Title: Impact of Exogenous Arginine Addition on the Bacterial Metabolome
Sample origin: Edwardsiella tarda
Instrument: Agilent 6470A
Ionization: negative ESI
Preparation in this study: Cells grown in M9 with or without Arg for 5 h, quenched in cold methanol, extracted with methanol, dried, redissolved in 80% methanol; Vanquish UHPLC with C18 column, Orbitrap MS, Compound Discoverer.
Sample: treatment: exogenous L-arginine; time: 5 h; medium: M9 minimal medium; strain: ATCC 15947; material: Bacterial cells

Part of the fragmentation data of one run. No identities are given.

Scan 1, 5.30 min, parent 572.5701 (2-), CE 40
88.0390 102
95.0243 32
96.0077 98
96.9683 79
98.0236 37
113.0351 32
116.0708 43
127.0498 167
128.0343 112
129.1023 47
130.0862 49
134.0462 37
143.5944 34
145.0598 48
155.0810 48
170.0565 51
195.6676 42
204.0518 76
218.1702 357
222.1242 33
223.1096 40
224.6510 38
266.1500 59
280.8618 47
383.1937 103
414.5085 34
555.2759 95
572.5697 999
719.1249 45
941.5529 40
1066.1865 82

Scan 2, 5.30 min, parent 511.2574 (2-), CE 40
78.9578 676
92.8513 93
93.0446 126
96.9684 728
113.0345 999
116.0707 126
131.0451 143
168.2991 107
252.0433 105
303.4384 173
502.2507 284
502.4791 104
645.5442 102
873.4656 137

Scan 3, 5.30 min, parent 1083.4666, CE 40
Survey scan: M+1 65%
78.9575 69
87.0549 59
99.0193 47
107.0483 50
113.0341 138
113.0705 48
119.0489 139
124.0393 137
125.0702 48
127.0501 232
128.0343 87
130.0607 107
153.0659 211
166.0613 57
167.0451 185
170.0560 42
170.0926 47
176.0708 121
184.0719 128
184.1087 83
196.8325 39
210.0878 168
215.1171 52
218.2544 461
259.1085 48
267.1114 45
290.1518 52
321.1221 56
324.1316 51
378.1414 98
1039.4459 109
1083.4631 999

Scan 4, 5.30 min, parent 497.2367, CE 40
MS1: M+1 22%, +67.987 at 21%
78.9578 313
88.0391 341
96.9682 311
100.8660 93
127.0499 339
134.0456 126
180.0778 230
198.0887 188
218.2242 117
218.2423 150
224.8257 139
245.2056 112
497.2342 999

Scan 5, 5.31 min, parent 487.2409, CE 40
78.9579 999
96.9684 175
102.0547 20
117.0182 25
128.0341 58
146.0448 22
218.1909 45
339.0779 27
357.0887 391
369.0886 168
487.2391 112

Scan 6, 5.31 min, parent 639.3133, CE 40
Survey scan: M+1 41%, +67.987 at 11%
78.9578 64
96.0081 49
113.0346 61
116.0708 64
125.0344 42
127.0501 104
128.0343 102
149.0325 123
167.0423 265
193.0226 80
202.1236 66
219.0742 106
224.1407 53
224.8235 49
224.8458 55
264.0970 93
396.1527 264
403.7579 42
550.1775 48
630.2690 50
639.3108 999

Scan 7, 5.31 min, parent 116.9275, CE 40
73.0282 10
99.9246 177
100.9247 21
116.9277 999

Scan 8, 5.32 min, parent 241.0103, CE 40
68.9943 384
92.9944 246
104.9940 163
116.9942 255
130.9917 466
137.0015 273
154.9924 534
157.0082 390
158.9866 182
172.9844 104
173.0056 169
177.0154 209
184.9121 260
192.9898 113
196.9835 999
200.9987 131
220.9839 417

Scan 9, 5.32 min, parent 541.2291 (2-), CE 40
78.9577 181
82.9529 62
113.0348 140
116.0705 106
119.0491 151
124.0392 122
127.0502 170
128.0341 135
135.7816 64
138.7453 80
162.9636 81
167.0458 83
170.0926 110
210.0877 112
218.7756 382
218.8024 191
290.1494 75
303.4471 77
356.1399 100
391.9933 88
431.1837 70
497.2001 461
519.2126 570
519.7199 187
541.2211 999
637.5671 73
931.5228 81

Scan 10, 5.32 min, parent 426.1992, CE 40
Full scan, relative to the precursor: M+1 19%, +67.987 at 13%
78.9579 537
96.0072 119
113.0343 231
114.0186 449
127.0502 375
127.0867 155
131.0461 142
165.1023 340
171.0767 188
182.1285 148
204.0520 183
218.7578 231
218.8061 185
224.8337 200
293.1623 325
311.1730 516
408.1212 152
426.1970 999

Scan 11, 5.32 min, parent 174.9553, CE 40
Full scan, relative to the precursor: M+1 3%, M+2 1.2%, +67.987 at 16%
116.9276 21
118.9651 365
146.9602 999
160.9757 32
174.9552 137

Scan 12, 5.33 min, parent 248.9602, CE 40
68.9947 40
81.0136 57
87.0076 38
97.0087 50
101.0198 142
112.9844 999
116.9950 106
118.9940 84
119.0492 40
120.9895 43
125.0033 72
128.9962 41
134.0465 142
135.0445 115
136.9841 66
137.0600 89
144.9896 47
145.0093 164
147.0056 52
160.9849 51
163.0390 106
164.9968 110
165.0166 52
168.9945 75
178.9956 105
180.9733 39
180.9913 82
181.0497 610
182.9864 40
185.0026 78
185.0228 88
203.0311 44
208.9863 48
209.0067 40
217.9643 376
228.9930 118

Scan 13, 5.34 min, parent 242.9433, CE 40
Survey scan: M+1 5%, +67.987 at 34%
68.9944 51
78.9985 42
87.0077 51
118.9650 162
118.9914 41
128.9956 302
130.9925 78
135.0052 76
138.9989 42
146.9600 672
174.9552 999
175.0002 65
178.9942 63
182.9873 48
194.0401 34
194.9862 62
198.9995 127
202.9943 57
218.0734 147
218.1007 272
222.9812 45

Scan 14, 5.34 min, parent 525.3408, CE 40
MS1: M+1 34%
78.9578 231
96.9685 49
113.0709 80
116.0704 500
129.1020 63
184.1080 124
200.1761 149
226.1562 80
313.2616 101
410.3146 91
525.3416 999

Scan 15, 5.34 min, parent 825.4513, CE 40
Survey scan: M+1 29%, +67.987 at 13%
78.9579 152
82.0285 190
96.0079 245
113.0704 151
116.0707 608
127.0502 307
128.0341 126
144.1126 94
153.0656 119
157.8109 72
179.1173 95
180.1035 82
181.0604 158
185.1656 196
221.8685 341
223.1073 140
224.1032 235
276.7350 93
329.7030 95
330.7684 77
454.2687 250
547.9045 84
662.3082 92
807.4507 162
825.4530 999

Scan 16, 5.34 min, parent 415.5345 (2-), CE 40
59.2199 35
62.7249 34
78.9578 999
94.9407 40
103.2176 34
116.0705 55
127.0501 42
128.0343 95
129.1026 48
206.3807 38
220.5357 197
227.1036 40
296.2173 38
394.5300 78
397.2097 108
435.2308 36
752.1147 61

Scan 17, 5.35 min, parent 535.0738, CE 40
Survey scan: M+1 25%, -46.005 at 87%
52.0383 78
78.9578 615
96.0077 164
96.9684 124
98.0241 89
119.0503 85
162.9718 92
217.9130 999
258.7601 78
307.1411 138
344.2299 78
370.0297 90
399.1008 140
529.7180 74

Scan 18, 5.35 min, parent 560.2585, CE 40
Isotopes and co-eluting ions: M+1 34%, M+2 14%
56.0880 160
63.9650 156
78.9577 286
84.9224 159
96.0078 672
98.0234 346
110.0230 275
112.0385 174
116.0702 349
124.0388 186
124.0763 196
127.0501 381
128.0345 312
129.1009 169
130.0862 239
152.9973 152
217.8729 295
217.9152 535
224.8264 330
226.1189 696
238.2881 149
253.0833 999
271.0940 175
297.1088 532
314.1144 323
411.1339 316
542.2537 449

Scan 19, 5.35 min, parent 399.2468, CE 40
78.9581 999
96.9684 292
357.0890 169

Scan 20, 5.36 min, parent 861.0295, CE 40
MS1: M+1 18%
78.9579 434
90.8613 101
96.0081 134
127.0502 154
138.0653 85
214.8614 226
230.8548 262
284.9011 100
292.8107 602
309.8144 359
310.8212 911
324.8014 999
347.9030 121
378.1479 100
479.9501 100
541.9031 236
558.9054 193
592.9402 99
695.1957 135
819.0291 117
843.0204 136
861.0409 473

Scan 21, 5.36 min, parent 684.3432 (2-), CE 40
96.0073 49
98.0230 27
110.0230 20
113.0344 19
116.0701 18
119.0482 21
124.0383 22
127.0503 82
128.0337 41
129.1016 21
130.0860 126
141.0656 18
144.0764 20
157.1330 23
166.0609 82
167.0452 20
169.0970 35
184.0717 112
188.1180 23
201.1223 24
217.7056 100
217.7327 43
232.1082 29
249.1345 41
256.2048 29
276.0982 34
282.1812 18
386.2032 18
433.2170 19
531.2679 30
545.7685 100
546.2691 53
560.2688 77
675.3329 31
675.8313 33
684.3488 999

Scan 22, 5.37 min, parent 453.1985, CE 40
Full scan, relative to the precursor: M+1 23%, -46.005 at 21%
78.9578 999
82.0286 50
96.9684 967
107.1083 38
116.0704 86
127.0503 42
128.0342 437
142.0499 46
143.8258 38
166.0874 38
169.1333 58
183.1128 53
213.1242 311
239.0670 187
241.0703 76
257.0691 84
392.9929 59
411.0061 63
412.9794 35
453.1989 720

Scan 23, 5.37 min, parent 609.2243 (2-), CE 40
95.0236 126
96.0077 138
98.0229 38
113.0344 232
119.0484 41
127.0488 75
128.0333 86
130.0598 62
130.0853 35
162.0544 55
166.0599 54
167.0441 61
169.0722 134
180.0646 123
184.0717 106
186.1226 48
187.0823 94
218.7799 42
218.8055 135
237.0867 34
275.1121 59
293.1255 124
305.1229 40
422.1799 85
430.1646 108
447.1881 213
452.1911 49
462.1578 46
477.1965 150
574.2158 103
578.2051 54
591.2432 430
600.2179 448
600.7140 164
601.2159 42
609.2305 999

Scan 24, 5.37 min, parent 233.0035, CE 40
99.0046 46
109.0083 46
116.9945 59
120.9895 36
128.9949 49
129.0146 82
136.9310 49
144.9896 135
145.0069 38
164.9255 66
164.9959 103
166.9918 46
169.0264 38
172.9844 109
188.9415 46
192.9913 167
193.0085 47
204.9893 65
212.9971 301
233.0045 999

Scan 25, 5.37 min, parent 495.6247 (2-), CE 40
78.9578 213
96.9684 71
107.0349 42
133.0382 29
134.0460 999
202.1091 108
211.0002 61
217.6481 21
217.6735 110
267.2338 42
495.6232 125
663.2067 37
857.2053 32

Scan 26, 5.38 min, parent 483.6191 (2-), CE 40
73.3798 47
76.2654 44
78.9578 593
83.7840 43
88.0389 63
91.4289 45
96.9681 147
110.0345 619
111.0186 166
114.0548 63
124.9582 48
128.0338 56
130.0864 87
132.7369 41
134.0460 999
155.3626 40
175.6371 40
202.1094 45
211.0003 153
221.5190 185
270.3712 46
316.0443 49
370.1374 79
381.9984 48
406.6955 50
414.1190 68
483.6198 510
533.2214 63
663.2068 62
720.3965 50
857.2101 61

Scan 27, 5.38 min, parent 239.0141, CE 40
87.0038 77
92.9944 55
94.9923 47
102.9554 169
104.9941 68
111.0048 54
114.9985 158
125.0231 93
135.0051 254
147.0392 41
151.0391 41
154.9915 67
155.0116 195
168.9905 48
171.0111 999
175.0011 70
175.0182 166
178.9929 41
179.7954 43
181.8969 232
183.9125 383
195.0291 104
198.9827 80
199.0008 52
218.7536 180
218.7811 184
218.9884 99
219.0093 53
239.0173 367

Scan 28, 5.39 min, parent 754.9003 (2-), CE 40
113.0705 45
127.0501 51
128.0340 33
129.1023 47
155.0819 20
165.1022 38
166.0864 25
167.0816 33
180.1022 17
201.1240 21
208.1086 120
208.1451 34
210.0879 26
212.1399 18
226.1192 168
227.1235 17
243.1817 24
251.1505 24
260.1035 16
303.4635 17
354.2144 41
390.2159 46
437.2521 28
454.2790 73
469.2807 19
551.2947 22
695.3321 19
719.8069 20
733.3842 21
733.8860 32
745.8931 35
746.3879 29
746.8923 23
754.9004 999
756.4084 74
1021.5859 30

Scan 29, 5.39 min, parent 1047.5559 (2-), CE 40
165.1025 20
167.0821 26
170.0924 25
181.0978 23
184.0723 19
195.1137 20
200.0707 19
201.1245 23
208.1082 57
208.1455 33
220.7656 19
220.7905 22
226.1188 98
234.1242 19
243.1824 22
251.1518 35
256.1467 21
336.2043 21
354.2148 44
412.2575 21
437.2528 34
451.2718 30
454.2782 68
469.2805 36
551.2962 35
612.3215 26
994.5192 108
995.0185 100
1003.5533 19
1021.5934 27
1023.5664 22
1038.0205 42
1038.5502 492
1039.0500 433
1039.5474 133
1047.5575 999

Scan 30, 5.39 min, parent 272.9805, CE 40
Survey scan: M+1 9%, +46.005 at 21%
70.9925 67
92.9945 999
104.9939 41
111.0042 40
121.0082 45
141.0145 45
142.9916 261
149.0023 47
161.1868 38
166.9910 50
169.0087 87
169.9986 50
170.9862 162
180.9875 135
184.9140 45
186.9809 55
189.0154 61
190.9928 113
193.0754 57
205.0295 79
208.9836 333
209.0214 54
228.9895 160
232.9841 106
272.9774 50

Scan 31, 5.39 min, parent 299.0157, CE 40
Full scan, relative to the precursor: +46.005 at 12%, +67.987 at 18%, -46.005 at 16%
59.0125 254
92.9938 199
94.9931 178
111.0041 577
116.9944 228
126.9983 252
128.9949 350
131.0099 365
134.9886 189
136.8480 139
147.0048 445
151.0164 672
152.9950 157
154.9939 438
175.0001 999
176.9955 322
182.0879 169
183.9121 165
194.9869 330
195.0068 746
197.0025 441
214.9935 318
215.0134 458
235.0199 459
288.8390 157

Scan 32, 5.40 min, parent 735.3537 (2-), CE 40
109.0393 19
113.0343 46
113.0705 31
119.0488 51
123.0545 22
124.0387 28
127.0498 71
128.0338 42
129.1019 32
153.0657 55
166.0606 21
167.0447 47
176.0703 68
184.0714 48
184.1087 79
210.0880 36
210.1227 26
257.1290 23
257.1976 105
290.1496 24
378.1394 20
386.2553 40
404.2669 55
461.2863 27
684.8277 32
685.3300 27
691.3143 75
691.8267 21
701.3011 61
712.8527 46
713.3391 414
713.8389 218
717.2986 43
725.8406 26
726.3499 29
735.3539 999

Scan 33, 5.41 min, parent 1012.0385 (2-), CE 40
155.0816 27
165.1022 33
170.0926 28
180.1020 26
195.1136 30
201.1240 29
208.1084 93
208.1437 45
210.0874 28
212.1398 32
219.3264 26
219.3525 27
226.1188 160
234.1222 34
243.1820 31
251.1503 55
256.1463 40
294.1447 36
336.2042 37
354.2151 60
412.2561 28
437.2533 60
451.2700 44
454.2784 99
469.2786 50
551.2934 46
612.3135 63
629.3418 38
988.0197 72
988.5267 48
994.5168 111
995.0146 67
1003.0311 875
1003.5309 660
1004.0313 163
1012.0363 999

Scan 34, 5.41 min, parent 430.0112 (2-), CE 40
78.9578 999
115.0863 23
116.0706 23
127.0504 52
130.0861 22
134.0457 20
214.8591 21
221.4726 42
230.8550 34
284.9026 22
479.9429 22
564.0006 28
781.0585 55

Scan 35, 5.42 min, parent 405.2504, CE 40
128.0341 157
129.1026 168
130.0865 176
144.1133 96
147.0445 110
164.0709 442
219.9134 355
240.1709 98
257.1988 333
405.2532 999

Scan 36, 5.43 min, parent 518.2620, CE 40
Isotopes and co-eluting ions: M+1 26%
73.0392 18
78.9575 18
88.0391 375
96.0078 17
107.0483 22
113.0709 108
129.1015 14
130.0857 22
137.8479 11
141.1017 12
152.0693 16
152.0816 14
153.0655 39
157.1332 72
169.0965 21
170.0927 224
179.0812 15
183.1132 13
201.1237 87
214.1559 53
217.8149 130
227.1130 23
258.1435 12
276.1021 14
276.1353 232
311.2107 50
355.2009 22
518.2617 999

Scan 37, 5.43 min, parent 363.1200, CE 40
54.0728 40
79.0459 34
99.9246 62
116.9264 41
123.0315 67
128.9955 48
136.0761 173
138.0547 393
158.9773 49
166.9925 46
178.9914 32
214.1246 56
214.9929 59
218.2262 353
227.0834 149
227.2014 77
242.1068 128
257.1292 999
258.1325 54
270.9215 185
344.9405 252
345.1081 237
346.9200 221
363.1227 49

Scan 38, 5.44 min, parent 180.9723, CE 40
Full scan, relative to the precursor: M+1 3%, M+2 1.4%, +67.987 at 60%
66.9976 46
68.9945 125
86.9873 41
92.9185 115
92.9928 205
93.0336 69
94.9925 199
97.0082 27
97.0283 24
103.9198 21
104.9946 78
108.9895 44
109.0285 40
111.0073 39
112.9844 999
116.9948 45
117.0146 85
121.0284 81
132.9895 267
135.0440 32
136.9087 43
136.9824 333
137.0228 134
140.9959 53
149.0233 208
152.9962 42
153.0181 36
160.9847 210
161.0026 100
161.0186 25
163.0394 43
163.1789 21
180.9728 96

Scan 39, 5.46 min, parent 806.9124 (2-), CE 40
124.0389 42
127.0500 186
128.0340 83
153.0295 133
166.0609 57
167.0444 32
170.0924 38
171.0397 33
184.0715 126
187.1190 47
194.1046 33
201.1234 40
281.1246 34
314.2084 42
352.1989 64
355.1724 48
370.2091 52
397.1942 40
445.1698 33
451.2188 285
452.2196 53
484.2320 94
526.2525 184
676.3275 55
685.3337 54
685.8380 32
784.3808 37
788.3610 58
788.8966 32
789.3951 56
797.3981 34
797.9066 999
798.4072 641
798.9042 105
806.9106 934
1144.5951 63

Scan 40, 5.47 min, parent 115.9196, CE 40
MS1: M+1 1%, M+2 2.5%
99.9246 557
100.9251 16
115.9197 999
